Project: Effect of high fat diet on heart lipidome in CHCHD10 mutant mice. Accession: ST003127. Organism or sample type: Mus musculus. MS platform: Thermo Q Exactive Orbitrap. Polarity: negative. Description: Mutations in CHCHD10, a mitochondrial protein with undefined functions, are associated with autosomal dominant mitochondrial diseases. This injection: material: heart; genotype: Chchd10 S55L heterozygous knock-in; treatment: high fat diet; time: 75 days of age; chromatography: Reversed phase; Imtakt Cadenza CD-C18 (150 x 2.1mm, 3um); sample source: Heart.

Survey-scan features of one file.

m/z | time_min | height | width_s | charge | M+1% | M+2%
830.538 | 20.08 | 3.2e5 | 13 | 1 | 33 | -
1532.162 | 20.08 | 3.1e5 | 9 | 1 | 91 | 49
824.619 | 20.08 | 1.5e5 | 7 | - | - | -
1488.100 | 20.08 | 9.7e4 | 8 | 1 | 123 | -
932.493 | 20.08 | 9.5e4 | 12 | - | - | -
767.606 | 20.08 | 8.7e4 | 10 | 1 | 56 | -
791.579 | 20.08 | 7.7e4 | 13 | - | - | -
942.501 | 20.08 | 6.0e4 | 12 | - | - | -
1065.995 | 20.08 | 5.3e4 | 10 | - | - | -
880.530 | 20.10 | 4.6e5 | 12 | 1 | 48 | 13
1512.099 | 20.10 | 3.8e5 | 8 | 1 | 100 | 46
828.518 | 20.10 | 3.1e5 | 12 | - | - | -
1540.129 | 20.10 | 2.2e5 | 9 | 1 | 77 | 31
874.510 | 20.10 | 2.2e5 | 9 | 1 | 63 | 26
931.639 | 20.10 | 1.6e5 | 10 | 1 | 54 | -
1498.118 | 20.10 | 1.5e5 | 9 | 1 | 73 | 40
745.092 | 20.10 | 1.1e5 | 8 | - | - | -
949.527 | 20.10 | 7.6e4 | 10 | - | - | -
744.039 | 20.10 | 7.0e4 | 6 | - | - | -
890.486 | 20.10 | 6.2e4 | 9 | - | - | -
889.482 | 20.10 | 5.7e4 | 13 | - | - | -
868.645 | 20.12 | 3.0e5 | 12 | 1 | 63 | -
908.638 | 20.12 | 2.8e5 | 10 | 1 | 64 | -
842.532 | 20.12 | 2.6e5 | 13 | 1 | 43 | -
862.560 | 20.12 | 2.1e5 | 14 | - | - | -
802.515 | 20.12 | 2.0e5 | 13 | - | - | -
976.696 | 20.12 | 1.7e5 | 9 | - | - | -
820.548 | 20.12 | 1.4e5 | 12 | 1 | 53 | -
1178.781 | 20.12 | 1.3e5 | 10 | 1 | 78 | 34
1008.724 | 20.12 | 1.1e5 | 10 | 1 | 60 | -
892.485 | 20.12 | 1.1e5 | 12 | 1 | 44 | 43
885.549 | 20.12 | 9.9e4 | 42 | - | - | -
892.640 | 20.12 | 9.3e4 | 10 | 1 | 73 | -
745.081 | 20.12 | 8.3e4 | 9 | - | - | -
744.007 | 20.12 | 6.0e4 | 7 | - | - | -
760.567 | 20.14 | 1.4e5 | 10 | 1 | 48 | -
1538.114 | 20.14 | 1.4e5 | 12 | - | - | -
931.491 | 20.14 | 1.4e5 | 10 | - | - | -
790.574 | 20.14 | 1.1e5 | 15 | - | - | -
1575.239 | 20.14 | 6.1e4 | 7 | - | - | -
714.545 | 20.16 | 3.7e5 | 12 | 1 | 47 | -
807.595 | 20.16 | 1.5e5 | 8 | - | - | -
688.529 | 20.16 | 6.1e4 | 9 | - | - | -
633.620 | 20.16 | 5.6e4 | 9 | - | - | -
1183.718 | 20.16 | 5.6e4 | 17 | - | - | -
1516.130 | 20.18 | 1.6e5 | 12 | 1 | 70 | -
943.672 | 20.18 | 1.4e5 | 9 | 1 | 56 | -
897.517 | 20.18 | 1.1e5 | 14 | 1 | 42 | -
948.520 | 20.18 | 9.9e4 | 10 | - | - | -
977.698 | 20.18 | 9.6e4 | 12 | - | - | -
1543.218 | 20.18 | 8.8e4 | 15 | - | - | -
952.628 | 20.18 | 8.8e4 | 11 | - | - | -
804.516 | 20.18 | 8.0e4 | 12 | - | - | -
892.682 | 20.18 | 6.3e4 | 9 | - | - | -
896.504 | 20.18 | 6.2e4 | 15 | - | - | -
1586.952 | 20.20 | 3.1e5 | 9 | 1 | 109 | 55
1152.763 | 20.20 | 2.3e5 | 9 | 1 | 67 | 23
840.566 | 20.20 | 1.0e5 | 16 | - | - | -
862.632 | 20.20 | 7.4e4 | 8 | - | - | -
698.550 | 20.22 | 4.0e5 | 9 | 1 | 46 | -
1369.857 | 20.22 | 2.1e5 | 9 | 1 | 64 | 31
855.548 | 20.22 | 1.7e5 | 13 | - | - | -
863.611 | 20.22 | 1.4e5 | 9 | 1 | 58 | -
820.615 | 20.22 | 1.2e5 | 11 | 1 | 69 | -
833.571 | 20.22 | 9.3e4 | 12 | - | - | -
857.675 | 20.24 | 5.1e5 | 11 | 1 | 49 | 16
866.629 | 20.24 | 1.0e5 | 9 | 1 | 52 | -
1002.711 | 20.24 | 5.7e4 | 11 | 1 | 63 | -
790.600 | 20.26 | 5.4e5 | 9 | 1 | 44 | 23
1161.736 | 20.26 | 4.8e5 | 21 | 1 | 75 | 29
910.656 | 20.26 | 3.7e5 | 11 | - | - | -
914.611 | 20.26 | 2.2e5 | 11 | 1 | 51 | -
917.659 | 20.26 | 9.9e4 | 8 | - | - | -
906.549 | 20.26 | 8.2e4 | 15 | 1 | 67 | -
866.663 | 20.26 | 5.8e4 | 13 | - | - | -
1517.206 | 20.26 | 5.5e4 | 7 | 1 | 141 | -
838.560 | 20.28 | 5.9e5 | 14 | - | - | -
231.932 | 20.28 | 4.2e5 | 36 | - | - | -
816.613 | 20.28 | 2.8e5 | 13 | - | - | -
835.639 | 20.28 | 2.7e5 | 12 | 1 | 30 | -
852.655 | 20.28 | 2.0e5 | 7 | 1 | 47 | -
953.621 | 20.28 | 2.0e5 | 11 | 1 | 39 | -
755.580 | 20.28 | 1.9e5 | 12 | - | - | -
807.615 | 20.28 | 1.8e5 | 8 | 1 | 74 | -
868.608 | 20.28 | 1.7e5 | 12 | 1 | 59 | 26
602.891 | 20.28 | 1.7e5 | 26 | 1 | 46 | 27
838.633 | 20.28 | 1.7e5 | 12 | 1 | 69 | -
1277.720 | 20.28 | 1.5e5 | 9 | 1 | 71 | 29
902.619 | 20.28 | 1.4e5 | 8 | 1 | 41 | -
736.567 | 20.28 | 1.3e5 | 8 | 1 | 60 | -
632.886 | 20.28 | 1.2e5 | 14 | - | - | -
1225.707 | 20.28 | 1.0e5 | 7 | 1 | 55 | -
979.694 | 20.28 | 8.8e4 | 7 | 2 | 110 | -
600.897 | 20.28 | 7.7e4 | 18 | - | - | -
842.630 | 20.28 | 7.6e4 | 16 | - | - | -
896.578 | 20.28 | 7.6e4 | 7 | 1 | 67 | -
1544.220 | 20.28 | 7.4e4 | 13 | - | - | -
1193.741 | 20.28 | 6.1e4 | 7 | 1 | 64 | -
248.922 | 20.28 | 5.6e4 | 15 | - | - | -
634.881 | 20.30 | 2.9e5 | 27 | 1 | 43 | 34
757.617 | 20.30 | 2.4e5 | 9 | 1 | 47 | -
265.148 | 20.30 | 1.5e5 | 18 | - | - | -
633.885 | 20.30 | 1.4e5 | 12 | - | - | -
869.680 | 20.30 | 1.3e5 | 8 | 1 | 53 | -
593.372 | 20.30 | 9.5e4 | 7 | - | - | -
933.038 | 20.30 | 8.3e4 | 5 | 2 | 99 | -
601.896 | 20.30 | 7.1e4 | 28 | - | - | -
970.606 | 20.30 | 6.5e4 | 11 | - | - | -
624.532 | 20.30 | 6.4e4 | 12 | - | - | -
1240.661 | 20.30 | 5.6e4 | 12 | 1 | 79 | -
854.533 | 20.30 | 5.6e4 | 11 | - | - | -
856.553 | 20.32 | 6.1e4 | 13 | - | - | -
808.587 | 20.34 | 3.7e5 | 9 | 1 | 45 | 16
826.642 | 20.34 | 1.5e5 | 9 | 1 | 57 | -
872.640 | 20.36 | 3.3e5 | 14 | 1 | 56 | 16
894.662 | 20.36 | 1.3e5 | 14 | 1 | 64 | -
1550.149 | 20.36 | 9.3e4 | 7 | - | - | -
965.509 | 20.36 | 6.7e4 | 13 | - | - | -
1277.847 | 20.36 | 5.6e4 | 11 | 1 | 99 | -
841.572 | 20.38 | 3.1e5 | 9 | - | - | -
1558.157 | 20.38 | 2.8e5 | 9 | 1 | 104 | 60
1582.155 | 20.38 | 2.4e5 | 8 | 1 | 112 | 45
862.538 | 20.38 | 1.7e5 | 12 | - | - | -
1577.236 | 20.38 | 1.3e5 | 9 | 1 | 83 | 35
1551.225 | 20.38 | 1.2e5 | 8 | 1 | 109 | 68
1566.182 | 20.38 | 9.0e4 | 17 | 1 | 84 | 61
886.548 | 20.38 | 8.5e4 | 12 | - | - | -
1580.137 | 20.38 | 8.3e4 | 8 | 1 | 147 | -
876.549 | 20.38 | 8.0e4 | 10 | - | - | -
965.659 | 20.38 | 7.8e4 | 7 | - | - | -
1572.131 | 20.38 | 6.8e4 | 9 | 1 | 77 | -
955.542 | 20.38 | 5.9e4 | 9 | - | - | -
1576.227 | 20.38 | 5.6e4 | 8 | - | - | -
740.560 | 20.40 | 2.2e5 | 10 | 1 | 47 | -
783.636 | 20.40 | 9.7e4 | 10 | 1 | 55 | -
983.545 | 20.40 | 8.0e4 | 12 | - | - | -
1546.122 | 20.40 | 5.8e4 | 12 | - | - | -
767.579 | 20.40 | 5.5e4 | 8 | - | - | -
887.554 | 20.41 | 2.6e5 | 12 | 1 | 55 | 17
938.551 | 20.41 | 1.8e5 | 12 | 1 | 49 | -
1556.142 | 20.41 | 5.5e4 | 7 | 1 | 65 | -
863.554 | 20.43 | 5.9e5 | 13 | 1 | 54 | -
911.651 | 20.43 | 4.2e5 | 23 | 1 | 54 | 17
914.551 | 20.43 | 3.7e5 | 14 | 1 | 62 | -
1235.748 | 20.43 | 3.4e5 | 23 | 1 | 79 | -
908.533 | 20.43 | 1.5e5 | 10 | 1 | 44 | -
931.540 | 20.43 | 1.4e5 | 12 | 1 | 70 | -
1368.117 | 20.43 | 1.2e5 | 7 | 1 | 100 | -
895.680 | 20.43 | 9.6e4 | 6 | 1 | 50 | -
860.597 | 20.43 | 9.0e4 | 10 | 1 | 65 | -
926.508 | 20.43 | 6.8e4 | 9 | - | - | -
930.525 | 20.43 | 6.8e4 | 10 | - | - | -
948.526 | 20.43 | 6.6e4 | 15 | - | - | -
1344.118 | 20.45 | 3.7e5 | 7 | 1 | 89 | 38
868.644 | 20.45 | 3.5e5 | 9 | - | - | -
819.632 | 20.45 | 1.8e5 | 7 | - | - | -
1239.781 | 20.45 | 1.5e5 | 17 | 1 | 74 | -
982.539 | 20.45 | 1.2e5 | 10 | - | - | -
654.569 | 20.45 | 1.2e5 | 5 | - | - | -
979.636 | 20.45 | 1.0e5 | 14 | 1 | 46 | -
670.575 | 20.45 | 6.7e4 | 10 | - | - | -
1303.735 | 20.45 | 6.2e4 | 13 | - | - | -
724.519 | 20.47 | 3.5e5 | 10 | 1 | 51 | -
876.715 | 20.47 | 1.3e5 | 8 | 1 | 65 | -
890.728 | 20.47 | 1.2e5 | 9 | - | - | -
653.582 | 20.47 | 1.1e5 | 7 | - | - | -
727.376 | 20.47 | 8.4e4 | 7 | - | - | -
662.513 | 20.47 | 8.4e4 | 8 | - | - | -
655.572 | 20.47 | 8.0e4 | 5 | - | - | -
904.744 | 20.47 | 7.8e4 | 8 | 1 | 74 | -
235.926 | 20.47 | 7.6e4 | 40 | - | - | -
934.656 | 20.47 | 7.1e4 | 9 | - | - | -
746.512 | 20.47 | 5.7e4 | 27 | - | - | -
904.522 | 20.47 | 5.4e4 | 13 | - | - | -
709.459 | 20.49 | 2.2e5 | 9 | 1 | 49 | -
751.621 | 20.49 | 1.9e5 | 9 | 1 | 51 | -
689.401 | 20.49 | 1.9e5 | 8 | 1 | 46 | 58
736.566 | 20.49 | 1.2e5 | 8 | 1 | 46 | -
862.697 | 20.49 | 6.1e4 | 9 | - | - | -
858.719 | 20.51 | 8.7e4 | 10 | 1 | 61 | -
725.379 | 20.51 | 8.5e4 | 6 | - | - | -
740.418 | 20.51 | 6.2e4 | 5 | - | - | -
1241.788 | 20.51 | 5.7e4 | 13 | - | - | -
393.172 | 20.51 | 5.5e4 | 14 | - | - | -
1449.973 | 20.51 | 5.3e4 | 10 | - | - | -
1016.726 | 20.53 | 4.2e5 | 9 | 1 | 74 | 24
595.543 | 20.53 | 2.0e5 | 9 | 1 | 38 | -
889.572 | 20.53 | 1.2e5 | 12 | 1 | 57 | -
888.575 | 20.53 | 1.1e5 | 6 | - | - | -
862.556 | 20.53 | 1.1e5 | 14 | - | - | -
838.634 | 20.53 | 9.7e4 | 10 | 1 | 55 | -
1201.767 | 20.53 | 9.2e4 | 20 | 1 | 92 | -
627.489 | 20.53 | 9.1e4 | 9 | - | - | -
1347.134 | 20.53 | 8.6e4 | 9 | - | - | -
699.429 | 20.53 | 8.1e4 | 10 | - | - | -
780.355 | 20.53 | 6.9e4 | 7 | - | - | -
848.579 | 20.55 | 6.1e5 | 9 | 1 | 49 | -
865.572 | 20.55 | 2.5e5 | 9 | 1 | 46 | 27
916.566 | 20.55 | 1.9e5 | 9 | 1 | 61 | -
790.577 | 20.55 | 1.6e5 | 8 | 1 | 53 | -
